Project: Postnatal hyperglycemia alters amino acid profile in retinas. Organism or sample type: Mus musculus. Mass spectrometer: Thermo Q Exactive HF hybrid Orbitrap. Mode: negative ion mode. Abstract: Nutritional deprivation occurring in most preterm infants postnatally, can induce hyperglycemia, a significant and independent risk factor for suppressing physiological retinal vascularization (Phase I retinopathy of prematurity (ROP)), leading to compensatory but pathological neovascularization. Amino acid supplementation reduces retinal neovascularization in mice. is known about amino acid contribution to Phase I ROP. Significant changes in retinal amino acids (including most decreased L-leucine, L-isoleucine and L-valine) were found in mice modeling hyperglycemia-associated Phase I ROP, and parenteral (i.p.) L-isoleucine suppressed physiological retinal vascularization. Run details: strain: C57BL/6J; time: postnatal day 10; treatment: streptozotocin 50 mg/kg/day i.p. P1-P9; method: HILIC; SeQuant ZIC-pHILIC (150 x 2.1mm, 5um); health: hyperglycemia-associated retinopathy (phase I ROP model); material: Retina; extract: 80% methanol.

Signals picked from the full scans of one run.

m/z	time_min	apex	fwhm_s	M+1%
186.997	7.05	4.5e4	15	-
157.086	7.05	4.3e4	30	-
290.982	7.05	3.3e4	15	-
905.051	7.05	2.9e4	18	-
287.989	7.07	1.3e5	17	-
129.018	7.07	1.1e5	6	-
88.793	7.07	7.2e4	12	-
162.022	7.07	6.2e4	20	-
905.065	7.07	4.2e4	19	-
461.767	7.07	3.8e4	18	-
353.542	7.07	3.7e4	17	-
628.520	7.07	3.4e4	19	-
279.344	7.07	3.1e4	15	-
100.039	7.07	2.9e4	19	-
226.266	7.07	2.3e4	19	-
270.975	7.09	1.8e5	15	-
179.055	7.09	1.6e5	11	-
226.082	7.09	1.2e5	16	-
473.054	7.09	5.6e4	10	-
88.791	7.09	4.9e4	11	-
628.510	7.09	4.1e4	19	-
247.044	7.09	3.8e4	15	-
88.039	7.09	3.2e4	6	-
133.030	7.09	3.1e4	21	-
337.015	7.11	1.2e5	10	-
115.020	7.11	1.0e5	14	-
219.013	7.11	8.9e4	25	-
222.867	7.11	8.6e4	9	-
289.985	7.11	5.5e4	15	-
461.770	7.11	4.3e4	9	-
226.268	7.11	4.0e4	19	-
279.341	7.11	3.5e4	11	-
199.169	7.11	3.3e4	65	-
239.139	7.11	3.1e4	11	-
78.293	7.11	3.1e4	12	-
133.886	7.11	3.0e4	11	-
366.962	7.11	2.8e4	10	-
473.200	7.11	2.1e4	12	-
192.997	7.13	6.7e4	17	-
187.087	7.13	5.3e4	15	-
211.008	7.13	4.9e4	16	-
173.956	7.13	4.6e4	10	-
100.563	7.13	3.0e4	18	-
115.443	7.13	2.9e4	18	-
69.836	7.13	2.3e4	17	-
204.087	7.15	1.0e5	7	-
88.962	7.15	8.6e4	16	-
201.057	7.15	6.2e4	11	-
104.042	7.15	6.0e4	12	-
166.956	7.15	4.9e4	14	-
92.031	7.15	4.9e4	17	-
124.000	7.15	4.3e4	19	-
267.110	7.15	3.9e4	15	-
340.089	7.15	3.4e4	7	-
284.267	7.15	2.5e4	11	-
220.008	7.17	1.1e5	14	-
96.976	7.17	8.9e4	98	-
260.096	7.17	5.7e4	14	-
236.997	7.17	4.5e4	10	-
278.070	7.17	3.6e4	19	-
134.972	7.17	3.2e4	13	-
186.112	7.17	2.5e4	12	-
144.029	7.17	1.8e4	10	-
204.050	7.19	5.0e4	9	-
336.898	7.19	3.6e4	13	-
174.954	7.19	2.9e4	10	-
105.935	7.21	9.2e4	23	-
154.946	7.21	6.1e4	9	-
194.939	7.21	4.8e4	8	-
122.966	7.21	4.1e4	13	-
147.029	7.21	3.5e4	27	-
276.931	7.21	2.2e4	7	-
156.954	7.21	2.2e4	7	-
298.913	7.21	2.0e4	8	-
206.046	7.21	1.9e4	9	-
241.990	7.21	1.9e4	8	-
162.959	7.24	7.2e4	9	-
188.938	7.24	6.2e4	11	-
235.039	7.24	6.1e4	17	-
228.931	7.24	3.7e4	9	-
184.967	7.24	2.5e4	12	-
198.953	7.24	2.3e4	11	-
267.047	7.26	1.5e5	13	-
131.035	7.26	9.5e4	8	-
202.072	7.26	3.1e4	5	-
94.963	7.26	2.8e4	23	-
95.024	7.26	2.7e4	49	-
215.064	7.26	2.1e4	7	-
161.082	7.26	1.9e4	8	-
225.089	7.26	1.9e4	7	-
157.051	7.28	5.8e4	11	-
254.015	7.28	3.9e4	23	-
237.950	7.28	2.4e4	15	-
123.901	7.30	1.3e5	21	-
313.931	7.30	4.6e4	17	-
125.899	7.30	4.5e4	20	-
93.018	7.30	3.6e4	12	-
130.059	7.30	3.5e4	11	-
236.952	7.30	2.8e4	17	-
207.944	7.30	2.6e4	8	-
147.962	7.30	2.0e4	13	-
127.896	7.30	1.8e4	19	-
329.047	7.33	4.5e4	14	-
101.980	7.33	3.9e4	12	-
374.033	7.33	3.1e4	9	-
236.979	7.33	2.5e4	13	-
218.103	7.35	1.1e5	9	-
130.113	7.35	4.8e4	14	-
241.898	7.35	4.0e4	4	-
165.031	7.35	3.8e4	18	-
273.076	7.35	2.4e4	17	-
103.032	7.35	2.2e4	14	-
130.050	7.35	1.9e4	15	-
89.008	7.37	1.1e5	13	-
231.943	7.37	4.3e4	10	-
175.061	7.37	3.7e4	5	-
148.969	7.37	3.2e4	13	-
187.035	7.37	2.8e4	11	-
152.918	7.37	2.7e4	17	-
437.028	7.37	2.7e4	10	-
302.060	7.37	1.8e4	7	-
236.004	7.39	1.1e5	23	-
231.098	7.39	7.8e4	22	10
150.920	7.39	6.2e4	14	-
209.948	7.39	4.1e4	11	-
93.018	7.39	3.4e4	6	-
352.051	7.42	1.3e5	16	12
189.003	7.42	1.1e5	16	5
193.071	7.42	4.6e4	20	-
294.094	7.42	4.2e4	18	-
184.072	7.42	3.1e4	11	-
328.099	7.42	2.8e4	12	-
449.116	7.42	2.4e4	11	-
213.012	7.42	2.4e4	13	-
196.072	7.45	7.4e4	13	11
124.983	7.45	6.2e4	12	-
136.100	7.45	3.6e4	17	-
357.089	7.45	3.2e4	19	-
620.132	7.45	2.6e4	13	-
201.112	7.45	2.6e4	26	-
533.185	7.47	5.5e4	12	30
411.126	7.47	4.5e4	18	-
96.984	7.49	2.0e4	21	-
322.114	7.49	1.8e4	14	-
128.061	7.52	8.5e4	11	-
191.030	7.52	6.5e4	14	-
331.066	7.52	4.5e4	15	-
266.836	7.52	3.4e4	9	-
155.009	7.54	1.6e5	19	6
158.117	7.54	1.2e5	17	-
386.120	7.54	1.2e5	18	21
204.087	7.54	1.0e5	17	-
93.018	7.54	4.8e4	10	-
423.090	7.54	3.8e4	15	-
176.055	7.54	3.7e4	16	-
150.016	7.54	3.5e4	18	-
129.031	7.54	3.2e4	16	-
390.133	7.54	2.7e4	25	-
177.040	7.54	1.8e4	19	-
187.084	7.54	1.8e4	22	-
128.007	7.57	1.1e5	13	-
135.001	7.57	9.3e4	16	-
116.024	7.57	2.4e4	13	-
348.091	7.57	2.2e4	29	-
357.105	7.57	2.2e4	22	-
329.960	7.57	1.8e4	21	-
76.969	7.60	9.5e4	145	-
89.038	7.60	6.5e4	14	-
307.104	7.60	4.1e4	14	-
267.230	7.60	3.0e4	16	-
628.519	7.60	2.0e4	22	-
134.048	7.62	1.7e5	16	-
145.051	7.62	1.4e5	12	-
160.097	7.62	1.4e5	17	10
220.118	7.62	4.7e4	15	-
147.066	7.62	4.6e4	16	-
108.038	7.62	3.8e4	26	-
281.088	7.62	3.5e4	16	-
664.196	7.62	2.7e4	12	-
307.065	7.62	2.3e4	17	-
250.038	7.62	2.0e4	22	-
131.035	7.64	1.4e5	15	-
136.027	7.64	1.3e5	19	-
133.051	7.64	8.5e4	16	-
738.270	7.64	8.2e4	14	31
122.035	7.64	7.4e4	13	-
171.067	7.64	5.5e4	15	-
108.019	7.64	5.5e4	17	-
90.009	7.64	5.5e4	10	-
118.040	7.64	5.1e4	13	-
149.046	7.64	4.9e4	17	-
175.061	7.64	4.5e4	14	-
146.071	7.64	4.3e4	10	-
825.218	7.64	4.1e4	14	-
172.062	7.64	4.1e4	19	-
198.078	7.64	3.5e4	18	-
222.872	7.64	3.4e4	14	-
184.062	7.64	3.4e4	13	-
265.111	7.64	3.1e4	17	-
213.088	7.64	2.8e4	16	-
134.071	7.64	2.8e4	16	-
158.046	7.64	2.7e4	19	-
173.082	7.64	2.7e4	31	-
160.050	7.64	2.3e4	13	-
161.046	7.64	2.3e4	10	-
171.102	7.64	2.1e4	84	-
144.055	7.64	2.1e4	37	-
117.019	7.64	1.9e4	9	-
201.077	7.64	1.9e4	16	-
96.055	7.64	1.9e4	38	-
268.276	7.64	1.9e4	18	-
183.066	7.64	1.9e4	18	-
135.002	7.67	9.1e4	13	-
128.008	7.67	7.9e4	19	-
267.998	7.67	3.6e4	19	-
266.915	7.67	2.8e4	19	-
237.090	7.67	1.8e4	16	-
557.136	7.69	1.7e5	23	20
803.236	7.69	1.6e5	16	36
96.976	7.69	8.5e4	27	-
137.023	7.69	8.1e4	18	13
139.050	7.69	5.7e4	18	-
121.039	7.69	5.3e4	28	-
478.161	7.69	3.1e4	23	-
267.232	7.69	2.1e4	7	-
212.093	7.69	1.8e4	16	-
135.059	7.72	7.9e4	14	-
267.311	7.72	5.2e4	6	-
149.044	7.72	4.9e4	11	-
372.079	7.72	2.1e4	12	-
253.049	7.74	1.0e5	11	-
303.049	7.74	3.0e4	12	-
302.000	7.76	2.2e4	13	-
543.140	7.76	1.9e4	19	-
455.153	7.79	1.1e5	12	22
280.086	7.79	8.1e4	16	-
652.233	7.79	3.7e4	14	38
116.927	7.79	3.5e4	20	-
920.313	7.79	2.1e4	7	-
113.034	7.79	2.0e4	71	-
412.111	7.81	9.5e4	13	18
394.985	7.81	5.8e4	12	-
388.136	7.81	5.1e4	17	-
94.996	7.81	3.2e4	19	-
130.113	7.81	2.7e4	10	-
105.045	7.88	3.9e4	34	-
93.018	7.88	3.8e4	7	-
406.134	7.88	3.4e4	12	-
190.072	7.88	2.8e4	18	-
182.012	7.88	2.7e4	15	-
414.126	7.91	6.9e4	16	15
199.071	7.91	6.2e4	15	-
94.962	7.91	3.5e4	42	-
130.059	7.91	2.7e4	19	-
588.242	7.91	1.8e4	11	-
188.904	7.93	6.4e4	14	-
91.039	7.93	4.8e4	14	-
125.071	7.93	1.9e4	13	-
132.055	7.96	1.3e5	18	-
217.835	7.96	9.2e4	15	-
316.738	7.96	8.7e4	12	-
192.033	7.96	7.1e4	15	-
82.029	7.96	6.2e4	21	-
318.737	7.96	3.8e4	12	-
610.224	7.96	2.8e4	11	-
351.104	7.96	2.5e4	12	-
220.028	7.96	1.8e4	22	-
320.161	7.98	1.3e5	12	18
121.051	7.98	6.3e4	18	-
108.019	7.98	4.7e4	16	-
157.051	7.98	4.7e4	11	-
159.066	7.98	4.0e4	16	-
104.034	7.98	2.9e4	15	-
98.023	8.01	1.4e5	16	-
224.803	8.01	4.4e4	18	-
148.075	8.01	4.1e4	14	-
100.039	8.01	3.4e4	24	-
317.995	8.01	2.4e4	14	-
231.023	8.01	2.1e4	13	-
209.023	8.01	1.8e4	14	-
203.067	8.03	1.6e5	13	8
320.011	8.03	6.2e4	13	-
322.008	8.03	4.9e4	19	-
173.056	8.03	4.7e4	19	-
493.145	8.03	4.1e4	16	-
180.008	8.03	3.2e4	12	-
524.251	8.03	3.2e4	8	-
286.086	8.03	3.0e4	12	-
84.044	8.03	2.4e4	16	-
162.076	8.03	2.3e4	13	-
226.800	8.03	2.1e4	19	-
293.099	8.03	2.0e4	12	-
337.044	8.03	2.0e4	14	-
341.125	8.03	1.9e4	9	-
150.038	8.06	1.8e5	16	-
93.045	8.06	1.6e5	13	5
74.023	8.06	7.7e4	23	-
393.072	8.06	5.8e4	13	-
414.170	8.06	4.6e4	17	23
148.010	8.06	4.2e4	17	-
153.053	8.06	4.0e4	14	-
126.994	8.06	3.8e4	14	-
374.115	8.06	3.7e4	14	-
372.117	8.06	3.3e4	10	-
471.163	8.06	3.2e4	16	26
149.042	8.06	2.9e4	16	-
284.088	8.06	2.7e4	12	-
188.035	8.06	2.2e4	19	-
241.038	8.06	2.1e4	21	-
146.078	8.06	2.0e4	16	-
148.076	8.06	1.9e4	23	-
116.049	8.09	1.4e5	17	10
209.968	8.09	6.6e4	11	-
189.086	8.09	3.9e4	20	-
655.227	8.09	3.8e4	14	38
159.076	8.09	3.8e4	16	-
157.051	8.09	3.7e4	4	-
263.034	8.09	3.7e4	11	-
352.133	8.09	3.1e4	10	-
146.965	8.09	2.5e4	16	-
288.060	8.09	1.9e4	17	-
145.061	8.11	4.9e4	16	-
156.052	8.11	3.9e4	17	-
93.018	8.11	3.8e4	41	-
249.007	8.11	1.9e4	16	-
102.055	8.13	1.2e5	21	-
338.072	8.13	1.1e5	14	14
203.029	8.13	7.9e4	14	-
351.063	8.13	6.9e4	14	22
204.079	8.13	5.3e4	20	-
174.016	8.13	5.0e4	15	-
142.065	8.13	4.1e4	17	-
216.098	8.13	3.9e4	14	-
125.990	8.13	3.7e4	11	-
272.972	8.13	3.3e4	10	-
79.956	8.13	2.9e4	14	-
323.064	8.13	2.7e4	12	-
320.062	8.13	2.3e4	20	-
106.980	8.13	2.2e4	12	-
298.956	8.15	1.2e5	12	-
259.129	8.15	5.9e4	16	18
315.039	8.15	5.9e4	11	-
451.136	8.15	4.4e4	18	28
215.022	8.15	2.8e4	16	-
217.107	8.15	2.7e4	13	-
375.069	8.15	2.0e4	9	-
236.059	8.15	1.9e4	24	-
146.972	8.15	1.9e4	15	-
293.114	8.17	9.4e4	15	17
358.987	8.17	4.4e4	12	-
167.034	8.17	1.8e4	15	-
145.051	8.19	1.2e5	18	-
131.035	8.19	9.4e4	12	-
121.051	8.19	6.8e4	7	-
122.035	8.19	6.0e4	17	-
157.051	8.19	4.7e4	10	-
381.067	8.19	3.8e4	12	-
411.094	8.19	3.2e4	13	-
395.109	8.19	2.3e4	13	-
173.082	8.19	1.8e4	12	-
117.019	8.19	1.8e4	33	-
203.135	8.22	4.5e4	21	-
203.031	8.22	4.2e4	18	-
189.088	8.22	3.2e4	14	-
125.016	8.22	3.0e4	14	-
136.039	8.22	2.0e4	16	-
265.057	8.24	8.3e4	23	-
277.024	8.24	6.4e4	11	-
446.168	8.24	4.3e4	14	31
89.008	8.24	3.6e4	8	-
94.996	8.24	3.3e4	12	-
207.003	8.24	2.8e4	10	-
377.098	8.24	2.6e4	15	-
299.007	8.24	2.5e4	17	-
359.038	8.24	2.1e4	11	-
121.039	8.26	4.1e4	94	-
121.051	8.26	3.9e4	7	-
331.028	8.26	2.8e4	15	-
337.055	8.28	2.0e4	11	-
468.149	8.28	2.0e4	14	-
243.146	8.33	6.8e4	18	-
347.073	8.33	5.8e4	12	-
194.868	8.33	2.2e4	53	-
105.935	8.36	1.5e5	64	-
107.933	8.36	6.0e4	112	-
177.033	8.36	2.5e4	27	-
127.075	8.36	2.3e4	19	-
76.969	8.38	1.3e5	192	-
214.021	8.38	3.3e4	16	-
255.018	8.38	2.9e4	17	-
108.995	8.38	2.2e4	14	-
264.060	8.40	9.2e4	13	10
304.052	8.40	5.0e4	13	11
326.060	8.40	4.7e4	16	-
188.938	8.40	4.1e4	22	-
162.959	8.40	4.1e4	24	-
166.956	8.40	3.1e4	45	-
228.931	8.40	2.6e4	19	-
235.008	8.40	2.0e4	15	-
175.024	8.40	1.9e4	29	-
